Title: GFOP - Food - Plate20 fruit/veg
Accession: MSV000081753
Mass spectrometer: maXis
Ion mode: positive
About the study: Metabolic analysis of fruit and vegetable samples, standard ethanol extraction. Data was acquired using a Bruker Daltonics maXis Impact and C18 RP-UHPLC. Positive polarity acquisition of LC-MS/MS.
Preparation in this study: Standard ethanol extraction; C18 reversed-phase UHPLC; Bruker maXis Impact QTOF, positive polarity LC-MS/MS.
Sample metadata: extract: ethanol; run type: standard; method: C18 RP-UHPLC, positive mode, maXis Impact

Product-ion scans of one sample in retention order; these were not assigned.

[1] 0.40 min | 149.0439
peaks = {73.047: 206, 75.026: 433, 91.056: 238, 93.036: 353, 115.001: 327, 133.011: 999}

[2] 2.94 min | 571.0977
peaks = {293.012: 130, 301.072: 999, 302.074: 151, 303.068: 66}

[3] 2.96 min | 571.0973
peaks = {293.014: 163, 301.072: 999, 302.074: 156, 303.068: 54}

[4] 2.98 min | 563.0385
peaks = {293.014: 999, 294.013: 119, 295.006: 58, 311.023: 117, 363.011: 54}

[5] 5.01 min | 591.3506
peaks = {233.132: 145, 278.190: 999, 279.194: 234}

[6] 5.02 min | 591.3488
peaks = {233.132: 112, 278.190: 999, 279.193: 232}

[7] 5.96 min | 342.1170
peaks = {184.112: 55, 212.107: 80, 268.096: 999, 269.099: 240, 270.103: 36, 280.064: 36, 286.109: 68, 298.074: 96, 305.083: 31, 314.087: 153, 315.090: 31, 316.085: 155, 319.101: 56, 328.102: 187, 333.112: 59, 334.096: 332, 335.100: 53, 342.117: 190}

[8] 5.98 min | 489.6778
peaks = {268.096: 268, 269.100: 45, 305.081: 43, 314.086: 253, 316.085: 41, 319.098: 104, 328.101: 484, 329.103: 51, 333.112: 290, 334.099: 79, 342.117: 999, 343.119: 105, 388.107: 72, 489.678: 78}

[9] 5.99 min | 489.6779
peaks = {268.097: 299, 269.101: 60, 305.081: 42, 314.086: 252, 316.086: 31, 319.098: 123, 328.101: 522, 329.104: 59, 333.112: 311, 334.098: 83, 342.117: 999, 343.121: 105, 388.108: 85, 489.679: 75}

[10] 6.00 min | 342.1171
peaks = {268.096: 999, 269.097: 101, 286.108: 123, 298.079: 72, 314.085: 126, 316.083: 280, 328.102: 285, 334.094: 419, 342.119: 216}

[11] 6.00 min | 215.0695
peaks = {184.111: 859, 185.117: 358, 196.110: 211, 212.106: 999}

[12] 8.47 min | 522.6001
peaks = {270.317: 35, 522.598: 999}

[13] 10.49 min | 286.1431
peaks = {115.054: 248, 115.962: 52, 116.969: 34, 133.973: 61, 135.042: 379, 143.048: 226, 159.045: 53, 171.043: 236, 173.058: 66, 174.064: 38, 185.096: 34, 201.054: 999, 202.058: 120, 210.886: 53, 228.895: 68, 230.876: 31, 233.900: 51, 238.883: 36, 284.302: 37, 286.145: 116}

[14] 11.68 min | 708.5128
peaks = {439.204: 100, 440.207: 35, 495.265: 637, 496.270: 235, 497.272: 37, 551.328: 777, 552.331: 357, 553.335: 63, 607.391: 999, 608.395: 407, 609.403: 110, 663.452: 839, 664.456: 517, 665.461: 78, 708.514: 41}

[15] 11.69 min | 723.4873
peaks = {439.202: 61, 495.265: 465, 496.270: 122, 497.274: 53, 551.328: 615, 552.327: 168, 553.335: 54, 607.391: 645, 608.395: 303, 609.398: 39, 663.454: 481, 664.455: 222, 665.457: 41, 685.322: 45, 685.436: 999, 686.441: 315, 687.448: 77}
